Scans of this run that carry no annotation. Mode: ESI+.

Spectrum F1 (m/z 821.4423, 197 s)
127.0875 | 23
155.0772 | 41
169.1332 | 39
214.0671 | 21
215.1383 | 72
215.2350 | 23
241.0839 | 26
272.1609 | 50
273.1683 | 33
322.1189 | 24
338.1353 | 62
365.1630 | 31
367.2399 | 26
385.2513 | 29
409.2095 | 40
410.2127 | 22
437.2017 | 100
438.2065 | 41
492.2823 | 28
523.2889 | 22
550.2852 | 99
581.3665 | 37
606.7366 | 25
607.2902 | 30
608.3110 | 64
609.3126 | 32
764.2859 | 27
821.4393 | 85

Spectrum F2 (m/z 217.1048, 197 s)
89.0586 | 32
97.9441 | 37
100.8673 | 25
105.0343 | 37
107.0775 | 10
107.0977 | 17
107.1224 | 20
107.8684 | 31
125.0592 | 34
138.9049 | 23
141.0591 | 29
143.8969 | 4
159.0982 | 13
160.9943 | 37
163.0235 | 34
168.0850 | 28
175.9607 | 28
183.0981 | 69
197.0145 | 18
197.0730 | 39
198.1824 | 29
199.0285 | 31
199.1320 | 36
201.1063 | 45
215.0233 | 47
217.1059 | 100

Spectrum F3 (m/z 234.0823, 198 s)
78.9019 | 29
101.0610 | 26
137.1369 | 44
144.9838 | 22
191.1162 | 34
194.0679 | 4
198.1292 | 26
201.1005 | 37
218.2168 | 30
230.0873 | 20
234.0814 | 100

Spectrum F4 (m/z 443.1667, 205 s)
129.1015 | 20
132.0978 | 15
163.0717 | 13
170.8979 | 12
188.0263 | 13
189.1619 | 15
201.1203 | 14
225.0377 | 12
228.0445 | 11
233.0797 | 100
234.0863 | 22
235.0985 | 13
260.9350 | 15
286.0872 | 14
297.1118 | 13
311.1961 | 11
313.0292 | 14
329.9539 | 12
338.1062 | 11
342.1976 | 16
348.1174 | 13
359.2122 | 13
387.1940 | 15
391.0838 | 14
391.1153 | 12
403.2971 | 14
407.0590 | 12
436.7741 | 16

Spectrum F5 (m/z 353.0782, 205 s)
110.9518 | 63
110.9748 | 94
122.0695 | 88
155.1092 | 93
158.0868 | 49
173.9491 | 54
183.0981 | 73
193.0833 | 33
238.1929 | 100
255.0887 | 69
279.1863 | 48
289.1954 | 51
308.3412 | 51
313.0573 | 67
319.0507 | 97
327.1794 | 27
331.2224 | 79
334.3082 | 97
335.0864 | 67
351.0422 | 73
351.1838 | 39
351.2159 | 90
353.0776 | 75

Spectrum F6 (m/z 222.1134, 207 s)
89.9273 | 8
110.0616 | 64
125.0658 | 81
160.9817 | 27
162.0047 | 71
162.1085 | 59
167.1044 | 62
173.9571 | 99
176.1136 | 70
178.0976 | 89
189.0253 | 100
194.1150 | 70
195.1199 | 89
198.8826 | 34
202.9880 | 49
203.0305 | 79
209.0623 | 79
222.1144 | 81

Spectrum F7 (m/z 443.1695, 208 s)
91.0582 | 14
100.0783 | 16
109.0983 | 12
117.0878 | 14
121.0746 | 12
132.1024 | 29
149.0596 | 15
163.0744 | 17
188.8615 | 14
203.1383 | 19
203.1723 | 11
217.1641 | 15
226.0111 | 14
233.0787 | 100
234.0777 | 16
244.1510 | 11
261.1344 | 12
267.0555 | 12
270.1733 | 13
289.0707 | 18
298.2026 | 11
309.1729 | 11
314.1384 | 12
342.9706 | 13
365.1290 | 12
386.2444 | 17
389.1800 | 13
408.0619 | 11

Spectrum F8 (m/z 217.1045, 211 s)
105.0313 | 49
121.1073 | 37
147.1171 | 21
153.0908 | 19
155.1093 | 30
157.1934 | 22
160.9993 | 25
163.1098 | 21
171.0669 | 32
183.0983 | 21
184.1434 | 33
193.9462 | 17
195.0465 | 37
197.0082 | 42
209.1140 | 34
215.0221 | 24
217.1041 | 100

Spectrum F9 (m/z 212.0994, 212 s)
81.0316 | 5
95.0949 | 5
105.0331 | 45
105.0649 | 5
106.0374 | 9
121.1184 | 4
149.0603 | 100
150.0612 | 12
151.1110 | 4
165.1242 | 5
181.1241 | 5
195.1212 | 6

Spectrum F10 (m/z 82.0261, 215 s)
82.0240 | 100

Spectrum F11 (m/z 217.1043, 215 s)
105.0334 | 100
106.0347 | 60
129.0722 | 42
131.0285 | 37
157.0289 | 46
157.0787 | 30
160.9867 | 25
170.2074 | 20
183.1047 | 62
195.9528 | 23
199.0985 | 36
201.1457 | 60
212.8473 | 26
215.0279 | 33
217.1045 | 67

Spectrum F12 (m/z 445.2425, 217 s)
91.0562 | 31
116.0682 | 33
120.0835 | 29
121.0745 | 27
130.1199 | 26
132.1024 | 63
136.0816 | 29
155.0827 | 32
160.9943 | 34
201.0414 | 29
217.1346 | 60
231.0623 | 27
233.0305 | 39
233.0792 | 100
234.0809 | 34
235.1463 | 57
245.1265 | 31
254.1785 | 40
264.1579 | 33
265.1390 | 26
286.1747 | 27
303.0274 | 28
314.1801 | 31
314.6809 | 37
315.1183 | 30
334.1013 | 31
360.1849 | 32
383.2253 | 34

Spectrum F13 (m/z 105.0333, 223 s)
77.0222 | 27
105.0335 | 100

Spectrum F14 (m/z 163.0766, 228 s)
87.0700 | 4
91.0581 | 26
95.0154 | 23
99.1201 | 16
105.0347 | 53
116.9866 | 17
143.9899 | 28
145.0605 | 26
145.1084 | 17
151.0691 | 39
163.0772 | 100

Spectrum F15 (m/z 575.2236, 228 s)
132.0636 | 11
148.0903 | 11
150.0587 | 11
191.1108 | 10
200.0702 | 10
233.0851 | 17
234.0917 | 12
261.1078 | 39
261.1599 | 15
262.1116 | 11
263.0586 | 10
265.1410 | 12
271.2393 | 14
288.1183 | 9
337.0216 | 14
337.1035 | 75
338.1114 | 33
349.1344 | 12
356.0920 | 10
365.1374 | 100
365.2122 | 11
366.1398 | 34
367.1310 | 13
406.9981 | 13
428.1554 | 10
454.3203 | 10
482.9983 | 15
495.0204 | 11

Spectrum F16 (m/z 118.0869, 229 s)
113.9620 | 10
118.0866 | 100

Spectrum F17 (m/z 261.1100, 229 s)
121.0615 | 12
125.0904 | 13
127.0791 | 12
137.0579 | 7
143.9976 | 16
148.0154 | 12
160.9868 | 11
162.8104 | 8
167.0686 | 11
179.1710 | 1
201.1007 | 17
203.0368 | 13
207.1469 | 8
209.1486 | 6
209.8132 | 7
243.1581 | 12
245.1148 | 8
261.1094 | 100

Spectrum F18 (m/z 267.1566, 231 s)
122.1114 | 42
127.0769 | 40
134.9046 | 40
141.1584 | 32
162.9119 | 4
163.1048 | 29
169.7980 | 27
203.2375 | 18
205.2488 | 7
207.0983 | 27
209.1889 | 34
221.1485 | 29
222.8842 | 25
231.1380 | 23
239.9821 | 11
250.1510 | 24
267.1589 | 100

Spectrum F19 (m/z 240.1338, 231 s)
105.0330 | 70
110.9498 | 31
117.8764 | 12
123.1129 | 43
137.1418 | 28
142.9376 | 32
155.0624 | 55
163.0781 | 100
177.0805 | 36
181.0839 | 46
181.1187 | 28
182.1287 | 31
182.9935 | 21
183.1038 | 27
195.1218 | 16
198.0986 | 23
215.0269 | 31
219.0841 | 28
222.0333 | 14

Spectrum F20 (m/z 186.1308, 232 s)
75.0238 | 30
76.0206 | 4
81.9286 | 41
84.9628 | 39
99.0627 | 29
100.8573 | 29
109.0650 | 21
125.9923 | 42
127.0902 | 10
128.0962 | 38
143.9970 | 28
145.1059 | 24
157.1335 | 16
162.1034 | 34
163.0108 | 43
163.1139 | 77
164.1395 | 38
168.0978 | 38
169.0863 | 32
170.0622 | 36
181.0651 | 40
181.1276 | 40
186.1286 | 100

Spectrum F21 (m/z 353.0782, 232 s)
163.0285 | 40
163.0793 | 100
171.9963 | 50
225.0020 | 40
228.2007 | 5
241.9722 | 17
243.0680 | 23
252.0154 | 15
257.1248 | 57
269.2395 | 57
307.2428 | 35
309.1167 | 25
311.1821 | 37
312.3614 | 16
313.2192 | 40
317.1328 | 31
324.0303 | 45
328.8788 | 30
331.2189 | 42
333.2080 | 39
333.2407 | 36
334.2938 | 18
348.6963 | 5
351.1765 | 51
351.2145 | 81
351.2696 | 45
353.0833 | 56

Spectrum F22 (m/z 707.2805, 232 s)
133.0844 | 16
178.9927 | 15
213.0822 | 13
216.9238 | 14
217.1288 | 12
226.1095 | 12
239.2373 | 14
254.1436 | 15
257.0610 | 15
260.0784 | 16
337.1049 | 22
365.1362 | 100
365.1932 | 14
366.1356 | 41
384.9560 | 16
386.9281 | 13
393.1385 | 13
399.2436 | 15
406.1604 | 15
410.0556 | 15
413.2781 | 15
436.0475 | 13
467.1758 | 13
478.2135 | 15
487.1969 | 12
506.2282 | 14
617.3141 | 13
641.2180 | 17

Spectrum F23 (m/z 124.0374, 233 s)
97.0666 | 84
97.9066 | 86
124.0363 | 100

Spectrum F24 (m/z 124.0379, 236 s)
105.0341 | 32
106.0715 | 32
113.0323 | 62
124.0389 | 100

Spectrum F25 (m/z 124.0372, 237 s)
84.0473 | 37
88.0223 | 28
91.0259 | 34
95.0464 | 40
100.0326 | 48
101.0291 | 48
106.0368 | 32
115.0980 | 35
124.0378 | 100

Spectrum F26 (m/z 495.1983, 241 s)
89.0642 | 19
131.0878 | 29
168.0785 | 19
173.1506 | 17
197.0229 | 24
215.1271 | 15
251.9493 | 32
285.0931 | 19
287.1273 | 23
288.1319 | 22
289.1383 | 16
291.0274 | 16
307.8809 | 25
325.2016 | 19
337.1023 | 100
337.7922 | 25
339.1110 | 17
344.1753 | 15
366.1437 | 20
391.0527 | 15
402.0449 | 19
427.1238 | 21
438.9373 | 28
441.0013 | 20
455.9108 | 15
470.7835 | 20
477.6879 | 17
492.3486 | 19

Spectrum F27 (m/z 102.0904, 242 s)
79.0168 | 28
84.9601 | 56
88.0236 | 100
89.0342 | 12
97.0297 | 61

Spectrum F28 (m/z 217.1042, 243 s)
105.0358 | 30
106.0326 | 25
115.9354 | 29
117.0554 | 17
123.0775 | 38
126.9871 | 3
139.0805 | 36
160.9892 | 29
168.0591 | 35
174.9784 | 28
177.1068 | 28
183.1048 | 29
184.1028 | 23
194.9440 | 22
195.0491 | 27
198.0145 | 22
199.0971 | 31
201.1456 | 30
206.9036 | 34
208.0145 | 24
215.0216 | 23
217.1048 | 100

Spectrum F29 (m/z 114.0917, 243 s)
113.9641 | 37
114.0575 | 43
114.0903 | 100

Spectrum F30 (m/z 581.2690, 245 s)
100.9472 | 35
160.9893 | 51
222.0420 | 45
226.9952 | 36
234.0969 | 34
244.1326 | 44
245.1334 | 39
257.0770 | 63
265.1406 | 72
266.1499 | 45
267.1236 | 40
267.1602 | 66
268.1512 | 34
286.0571 | 41
289.0605 | 56
336.1974 | 36
337.1060 | 100
337.1640 | 34
338.1044 | 56
343.2097 | 38
364.0546 | 34
365.1394 | 43
366.1360 | 35
376.9059 | 41
424.2815 | 38
430.2145 | 37
506.9800 | 44
541.6542 | 52

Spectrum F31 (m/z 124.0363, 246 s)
98.3497 | 100
124.0375 | 56

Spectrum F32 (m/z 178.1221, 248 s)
88.0222 | 39
91.0713 | 40
101.0969 | 35
105.0788 | 35
119.0501 | 36
130.9988 | 32
131.0603 | 42
134.0123 | 31
143.1014 | 41
147.0470 | 38
154.0366 | 19
160.0749 | 20
175.0361 | 33
178.1243 | 100

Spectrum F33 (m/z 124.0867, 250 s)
98.0287 | 48
124.0866 | 100

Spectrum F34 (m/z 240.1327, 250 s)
85.0636 | 19
93.1164 | 11
100.9711 | 25
105.0353 | 46
107.0401 | 33
117.0877 | 21
118.0857 | 13
142.0975 | 21
163.0768 | 100
171.0331 | 25
180.9929 | 25
192.9978 | 18
195.9890 | 25
207.0581 | 12
211.1426 | 26
224.0845 | 20
229.0664 | 29

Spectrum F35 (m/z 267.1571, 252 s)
123.1150 | 46
136.0033 | 57
136.1285 | 19
136.1633 | 34
136.8740 | 34
142.9470 | 31
149.1031 | 31
157.1484 | 50
168.0565 | 60
173.1164 | 31
173.1557 | 65
187.1442 | 23
201.1935 | 19
207.1095 | 44
225.0704 | 42
232.7999 | 12
233.1184 | 40
251.1798 | 44
267.1542 | 100

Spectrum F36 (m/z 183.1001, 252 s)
93.0722 | 51
95.0909 | 63
97.0647 | 36
97.9716 | 29
103.0712 | 60
109.0691 | 48
113.0597 | 44
113.9577 | 17
123.1150 | 44
125.0591 | 100
125.0769 | 58
127.1373 | 12
128.0376 | 57
141.9563 | 54
147.0784 | 50
159.9729 | 53
161.0977 | 51
162.0553 | 51
165.0937 | 65
167.1018 | 53
177.9888 | 39

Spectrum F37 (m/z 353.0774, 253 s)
103.0511 | 40
111.0775 | 20
115.1321 | 9
158.0268 | 21
160.9892 | 24
168.1081 | 35
174.1616 | 35
197.0758 | 35
209.0795 | 31
236.1573 | 32
260.1233 | 42
285.1701 | 22
295.0561 | 37
295.1995 | 38
307.8702 | 31
309.2704 | 27
313.0679 | 26
314.0746 | 39
319.0259 | 21
337.2003 | 27
351.2063 | 100

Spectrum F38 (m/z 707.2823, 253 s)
89.0642 | 16
149.0983 | 11
173.0956 | 12
183.1682 | 15
195.1133 | 13
217.1258 | 11
232.1150 | 12
233.1731 | 15
242.9441 | 12
276.9589 | 12
300.8858 | 11
306.9362 | 11
325.9725 | 11
326.2274 | 14
337.1024 | 16
346.4209 | 12
363.2319 | 14
363.3001 | 18
365.1359 | 100
365.8506 | 10
366.1427 | 28
368.2156 | 12
415.0783 | 14
419.2438 | 19
513.0085 | 16
548.3363 | 11
549.0580 | 13
643.9389 | 11

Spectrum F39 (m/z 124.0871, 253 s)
79.0839 | 27
122.0805 | 2
124.0874 | 100

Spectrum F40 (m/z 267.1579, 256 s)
99.0430 | 48
130.8944 | 4
137.0928 | 17
173.0617 | 40
184.2325 | 50
194.1041 | 25
197.0089 | 43
207.1412 | 32
231.1440 | 39
231.2014 | 34
245.1117 | 45
249.1113 | 31
249.1396 | 56
249.1866 | 37
251.1328 | 48
263.1329 | 35
267.1562 | 100

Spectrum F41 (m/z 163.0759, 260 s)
91.0562 | 14
105.0334 | 68
116.9500 | 18
117.0790 | 15
126.0972 | 21
139.0384 | 21
153.0637 | 22
163.0771 | 100

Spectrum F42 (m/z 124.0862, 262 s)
83.0987 | 47
124.0866 | 100

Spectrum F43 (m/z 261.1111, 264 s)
77.9128 | 8
101.0591 | 6
107.0833 | 8
112.0918 | 8
143.9972 | 9
149.0936 | 7
162.0043 | 8
178.1031 | 7
183.0957 | 6
195.1496 | 4
200.1181 | 8
201.0387 | 7
203.0335 | 6
207.1355 | 8
217.1348 | 7
220.1151 | 9
221.0480 | 8
224.1383 | 10
225.1244 | 12
225.1513 | 11
227.1691 | 10
243.1705 | 10
245.0028 | 5
245.0402 | 10
261.1089 | 100

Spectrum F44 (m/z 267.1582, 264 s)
77.9304 | 3
98.9837 | 52
123.0468 | 29
141.0899 | 25
158.9053 | 32
207.0521 | 37
209.1176 | 33
251.2998 | 16
256.0647 | 30
267.1595 | 100

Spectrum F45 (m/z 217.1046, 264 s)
105.0335 | 100
106.0368 | 31
129.0768 | 53
144.0210 | 49
159.0432 | 35
159.1585 | 55
160.9894 | 50
176.0636 | 39
195.0505 | 47
196.7719 | 5
197.0313 | 25
202.0123 | 49
204.0573 | 50

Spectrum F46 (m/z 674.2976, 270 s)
105.0320 | 35
139.0759 | 28
149.0620 | 43
163.0754 | 72
210.0810 | 30
212.1663 | 31
265.0872 | 30
265.1487 | 27
267.0521 | 50
286.1713 | 40
305.8680 | 54
317.0266 | 30
332.1457 | 27
337.1044 | 72
360.0604 | 26
361.1929 | 28
363.2054 | 27
365.1419 | 100
381.0348 | 36
455.2911 | 30
465.9436 | 28
467.1759 | 40
510.2524 | 29
546.8804 | 34
581.0585 | 38
581.3030 | 29
596.8085 | 38
606.1393 | 29

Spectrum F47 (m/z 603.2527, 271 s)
105.0321 | 29
200.1322 | 30
238.9239 | 25
243.9181 | 25
256.8604 | 27
256.9656 | 27
261.1054 | 47
274.0030 | 26
285.8891 | 35
291.1258 | 26
293.2086 | 24
307.1280 | 28
317.1684 | 32
334.1778 | 41
337.0729 | 25
337.1154 | 60
365.1332 | 100
366.1514 | 23
390.1373 | 32
396.9594 | 36
425.0313 | 35
446.0289 | 49
448.9935 | 27
489.0154 | 23
539.2283 | 29
541.9506 | 26
553.3520 | 31
583.0299 | 22

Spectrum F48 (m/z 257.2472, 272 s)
89.0586 | 32
97.0687 | 41
105.0341 | 32
115.0725 | 31
127.0746 | 27
157.0116 | 34
163.0756 | 100
163.1124 | 15
164.0735 | 32
177.2207 | 37
179.0088 | 25
179.1046 | 41
181.1214 | 34
196.1338 | 27
221.1455 | 27
223.1335 | 36
228.0567 | 37
239.1498 | 77
239.2067 | 29
240.1915 | 23
240.2685 | 38
241.1467 | 50
241.1583 | 38
241.1646 | 31

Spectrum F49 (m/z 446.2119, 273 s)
97.9637 | 46
132.1012 | 88
149.0547 | 39
165.0526 | 62
176.0635 | 30
176.1373 | 32
201.0329 | 34
229.0964 | 74
231.9848 | 41
233.0803 | 100
234.0858 | 51
235.0802 | 64
249.0422 | 44
251.1579 | 45
267.1561 | 42
275.0502 | 64
291.0815 | 26
297.1290 | 21
310.9017 | 41
325.0043 | 33
343.1654 | 29
343.9391 | 26
356.8765 | 37
359.2688 | 26
365.1439 | 33
389.1679 | 33
406.2646 | 26
407.0566 | 55

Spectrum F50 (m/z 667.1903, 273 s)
191.0668 | 27
201.1203 | 38
205.0721 | 40
227.1210 | 43
293.9577 | 28
309.0433 | 48
337.1078 | 60
338.1089 | 48
338.1867 | 39
351.1058 | 44
351.2249 | 38
351.6982 | 30
353.0813 | 100
353.1648 | 32
355.0800 | 44
365.0223 | 35
365.1278 | 49
366.1436 | 30
372.9875 | 31
380.1700 | 37
383.2458 | 30
419.0892 | 33
421.9916 | 41
454.9943 | 29
466.1110 | 30
467.1287 | 30
538.9927 | 29
609.2559 | 32

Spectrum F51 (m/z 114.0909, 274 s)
90.0178 | 19
114.0907 | 100

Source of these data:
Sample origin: Homo sapiens
MS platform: maXis
Study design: Skin and surface swab metabolomics of surfers sampled, covering body sites and the surfboard. The design compares body site and surfboard across volunteers.
Preparation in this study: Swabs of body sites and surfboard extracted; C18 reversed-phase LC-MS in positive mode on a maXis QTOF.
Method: C18 reversed phase, positive mode, maXis
Study: Surferbiome Ireland
Keywords: surfer, american gut
